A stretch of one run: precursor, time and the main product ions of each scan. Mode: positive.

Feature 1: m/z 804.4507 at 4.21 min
  211.1423,172
  213.0860,283
  217.1180,559
  261.1581,285
  326.1728,801
  328.1757,161
  411.2617,515
  425.2415,378
  439.2559,417
  441.2684,158
  510.3273,212
  511.3323,269
  538.3248,643
  539.3237,172
  657.4017,209
  685.3944,226
  686.3871,168
  804.4430,1000

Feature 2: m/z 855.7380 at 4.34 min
  86.0979,116
  140.1103,103
  217.1174,1000
  250.1598,137
  277.1515,116
  333.2433,107
  381.1247,116
  417.2416,122
  513.2529,120
  559.9672,129
  570.8149,124
  648.3055,116
  669.1772,161
  693.3392,101
  720.3337,116
  740.1606,101
  818.1295,176
  819.1760,150

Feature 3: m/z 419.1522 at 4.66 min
  135.1179,158
  149.0465,134
  164.0730,138
  183.0959,127
  206.8078,138
  209.0709,233
  211.0870,158
  212.0875,344
  223.0893,192
  240.1016,130
  275.9221,136
  289.0108,1000
  290.0100,179
  292.9615,143
  301.0090,173
  307.0182,274
  333.9886,229
  419.1529,175

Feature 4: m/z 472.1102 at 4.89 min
  102.0864,83
  129.1045,68
  136.0669,76
  183.0770,60
  184.9782,68
  187.1529,63
  191.0949,69
  244.1256,80
  247.0486,1000
  247.1340,122
  248.0504,244
  248.0924,73
  251.1666,102
  265.0584,74
  281.0105,65
  308.9720,59
  333.9916,64
  364.9810,63

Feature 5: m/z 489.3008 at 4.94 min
  87.1006,173
  140.0680,158
  164.9245,167
  182.1261,183
  189.1160,167
  189.8301,189
  244.1692,1000
  245.1703,242
  264.8869,161
  266.1923,183
  268.1711,167
  289.1224,173
  370.0302,242
  409.9771,180
  413.2703,177
  413.3207,183
  470.2858,375
  489.2997,749

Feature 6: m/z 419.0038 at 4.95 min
  115.0853,157
  164.9296,255
  232.9653,154
  247.0156,248
  248.9917,164
  249.9594,253
  253.0419,149
  281.0905,171
  289.0101,1000
  290.0115,284
  290.0696,166
  291.0043,241
  301.0100,193
  305.0222,227
  307.0226,402
  320.9937,243
  334.9914,431
  376.9877,152

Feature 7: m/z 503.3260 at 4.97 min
  139.0933,132
  187.1392,161
  190.0219,158
  192.0027,163
  195.0085,161
  238.9477,185
  241.1622,137
  242.1531,153
  244.1692,1000
  244.2136,149
  251.1040,144
  260.1643,640
  261.0155,168
  261.1652,237
  279.1972,137
  301.1392,134
  325.0749,151
  402.9277,144

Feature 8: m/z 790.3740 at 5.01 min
  128.0503,106
  143.0812,53
  146.0273,76
  158.0885,48
  172.0451,45
  261.1212,48
  276.0240,63
  325.0685,1000
  326.0701,146
  327.0619,156
  464.1082,44
  488.3026,79
  489.2921,56
  533.1538,51
  580.2954,50
  604.8325,44
  605.0232,47
  624.2329,44

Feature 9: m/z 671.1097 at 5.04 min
  89.0595,18
  95.0185,18
  118.0750,18
  228.0134,22
  235.0816,21
  236.1289,17
  246.0015,192
  247.0919,46
  247.9951,20
  258.1169,19
  269.0710,85
  327.0669,18
  329.1986,17
  345.1192,18
  347.0506,1000
  348.0530,236
  349.0461,145
  369.0402,25

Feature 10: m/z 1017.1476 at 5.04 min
  303.2262,84
  325.0604,84
  334.3983,106
  347.0422,184
  353.7849,106
  369.0312,1000
  369.2159,97
  370.0312,148
  371.0247,112
  371.0369,88
  371.0450,144
  415.9555,98
  452.2202,91
  489.3070,95
  549.0791,91
  693.0723,161
  693.1508,101
  694.0959,131

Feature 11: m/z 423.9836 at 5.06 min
  122.0259,157
  151.0307,161
  219.2119,148
  233.2297,139
  245.0206,136
  247.9511,134
  249.9647,193
  267.9462,152
  289.0088,1000
  290.0160,207
  307.0177,227
  308.0365,198
  326.6606,132
  327.2250,164
  334.9937,193
  338.2040,152
  361.2795,146
  384.1803,141

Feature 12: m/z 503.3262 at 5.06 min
  112.0474,96
  187.0928,105
  232.9505,106
  242.1590,105
  244.1698,1000
  245.1748,255
  246.1449,122
  258.1881,216
  259.1942,98
  260.1659,481
  261.1691,169
  262.2338,98
  263.1617,103
  281.1701,103
  373.7213,115
  393.2026,100
  411.2616,127
  461.3202,98

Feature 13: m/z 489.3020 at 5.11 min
  121.0662,146
  156.0906,121
  187.0795,119
  244.1704,599
  245.1710,250
  246.1410,138
  254.8001,104
  260.1650,153
  261.1677,173
  267.1956,107
  313.0808,126
  337.2474,109
  338.2614,126
  395.2606,117
  413.2696,132
  414.2744,124
  470.2884,338
  489.2995,1000

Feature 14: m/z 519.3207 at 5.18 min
  136.9284,55
  147.0653,54
  200.1440,55
  232.8778,48
  239.0243,43
  242.1570,55
  244.1688,57
  258.1465,131
  258.1935,58
  260.1644,1000
  261.1671,109
  268.9234,52
  279.1638,47
  302.8040,43
  326.0718,52
  344.1818,43
  371.1550,44
  436.1870,45

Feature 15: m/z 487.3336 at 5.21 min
  159.0650,62
  185.0971,68
  203.1193,69
  210.1169,108
  212.0924,75
  242.1510,91
  244.1694,1000
  244.2665,69
  245.1724,235
  252.0847,63
  260.1633,86
  293.9796,68
  294.8766,64
  303.0050,68
  316.8547,64
  341.2234,62
  343.1798,63
  449.2369,68

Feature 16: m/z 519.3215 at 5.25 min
  90.0566,58
  136.0808,45
  159.0775,49
  196.8283,48
  210.1255,61
  215.1081,52
  244.1690,49
  258.1495,104
  259.1546,79
  259.1881,45
  260.1661,1000
  261.1717,182
  261.2178,58
  289.0987,47
  305.1645,46
  341.2381,48
  367.1869,49
  414.2992,59

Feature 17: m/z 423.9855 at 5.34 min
  193.9745,147
  229.0052,137
  239.1014,137
  244.1665,194
  245.1682,145
  248.9352,151
  249.9626,143
  289.0089,1000
  290.0132,298
  291.0035,278
  293.0107,230
  299.9998,137
  305.0082,139
  307.0178,567
  318.9702,141
  333.9877,200
  355.2628,343
  374.2946,137

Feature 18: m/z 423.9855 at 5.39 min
  105.0665,141
  187.9825,141
  206.1623,146
  213.0897,175
  244.1678,218
  245.1509,127
  247.0135,154
  274.9962,164
  289.0089,1000
  289.9717,127
  290.0143,173
  293.0059,148
  294.9281,131
  307.0190,432
  333.9892,212
  355.2664,179
  355.2939,141
  376.9688,127

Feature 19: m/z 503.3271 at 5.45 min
  98.9792,10
  107.0481,11
  137.0473,10
  159.0663,14
  177.1229,13
  212.0723,12
  240.2218,10
  242.2781,14
  244.1703,1000
  245.1721,203
  246.1738,19
  258.1840,58
  259.1849,22
  260.1656,473
  261.1673,99
  262.1683,23
  266.1439,12

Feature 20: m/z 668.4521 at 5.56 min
  84.0428,112
  86.0980,112
  141.1051,90
  142.9434,125
  195.1141,94
  242.2130,94
  260.1653,1000
  261.1672,180
  295.1464,114
  323.2533,117
  330.0904,104
  333.9879,90
  349.6693,89
  355.2633,297
  516.1893,99
  546.2094,95
  553.2285,109
  650.9864,92

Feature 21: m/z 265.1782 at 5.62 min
  145.0519,331
  154.0638,320
  156.0832,378
  159.0717,587
  160.0418,220
  172.0783,235
  176.0670,220
  177.0435,209
  178.0696,259
  183.0681,912
  184.0768,385
  189.0751,203
  196.0753,886
  197.0880,231
  198.0908,389
  210.0914,1000
  211.0988,199
  263.1711,186

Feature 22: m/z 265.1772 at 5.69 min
  130.0644,111
  145.0539,252
  148.0711,115
  149.0708,150
  158.0580,127
  159.0683,406
  176.0685,121
  177.0713,128
  183.0684,417
  184.0772,405
  196.0764,590
  197.0823,169
  198.0907,318
  210.0912,1000
  211.0976,219
  212.1090,167
  236.1072,156
  263.1749,285

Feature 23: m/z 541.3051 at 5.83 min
  185.1326,68
  258.1898,84
  260.1633,279
  268.1711,189
  270.1877,215
  271.1886,143
  272.2025,456
  273.2039,148
  281.1682,93
  282.1476,1000
  283.1515,268
  283.1911,70
  284.1660,121
  284.2026,296
  285.1968,102
  286.1826,748
  286.2214,99
  367.0999,69

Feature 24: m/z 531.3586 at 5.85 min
  183.0690,20
  214.1268,22
  258.1873,80
  259.1916,25
  260.1663,230
  261.1707,20
  268.1688,64
  269.1783,24
  270.1861,400
  271.1906,107
  272.2024,1000
  273.2060,229
  274.1819,241
  274.2090,27
  274.8532,21
  275.1840,37
  276.1599,48
  303.1815,20

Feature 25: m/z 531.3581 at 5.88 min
  164.9209,39
  258.1869,84
  260.1654,160
  261.1661,39
  264.2758,45
  268.1680,75
  269.1762,86
  270.1854,729
  270.2268,64
  271.1885,165
  272.2012,1000
  273.2037,316
  274.1805,366
  274.2365,42
  275.1826,48
  276.2108,36
  286.1762,64
  291.0218,39

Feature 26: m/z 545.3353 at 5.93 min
  176.8158,88
  260.1654,124
  268.1720,76
  269.1707,124
  270.1842,335
  270.2158,108
  271.1826,152
  272.1997,1000
  273.2048,360
  274.1810,513
  277.1744,84
  284.1736,131
  286.1803,989
  287.1838,372
  288.1952,853
  289.1286,78
  289.1981,151
  315.9499,77

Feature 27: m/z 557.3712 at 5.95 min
  159.0674,159
  167.2068,137
  173.0875,143
  185.0916,139
  260.1664,252
  270.1857,694
  270.2649,141
  272.2017,751
  273.2083,195
  284.1953,592
  286.0310,129
  286.1814,863
  287.1833,388
  288.1977,1000
  288.2925,223
  289.1960,119
  330.0504,121
  364.1608,129

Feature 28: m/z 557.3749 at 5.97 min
  163.1498,75
  268.1653,152
  270.1852,738
  271.1901,147
  272.2006,601
  273.1123,72
  273.2069,223
  279.2636,78
  286.1790,1000
  286.2597,79
  287.1844,230
  288.1971,384
  288.2878,114
  289.1996,197
  300.1967,87
  300.2394,66
  301.2185,66
  315.0886,67

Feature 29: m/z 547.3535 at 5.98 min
  129.0524,76
  133.0645,85
  164.0652,76
  175.0625,79
  214.0829,71
  228.1726,89
  258.1649,77
  260.1623,126
  270.1869,106
  271.1889,116
  272.2000,233
  273.1156,98
  273.2062,230
  281.1803,98
  286.1794,1000
  287.1875,186
  288.1958,800
  289.2013,213

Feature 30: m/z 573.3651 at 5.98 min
  75.0122,84
  151.0748,84
  260.1612,204
  261.1674,91
  273.7500,98
  274.1811,88
  276.1607,105
  286.1809,1000
  287.1803,362
  287.2380,84
  288.1959,557
  289.0682,94
  289.1950,136
  304.2838,318
  315.2721,91
  344.1856,82
  439.1107,82
  498.9518,97

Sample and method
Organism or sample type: Pseudomonas aeruginosa
Acquired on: maXis
Strain: PACF09
Treatment: no bicarbonate (control)
Data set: Bicarbonate and Pseudomonas 3D
MassIVE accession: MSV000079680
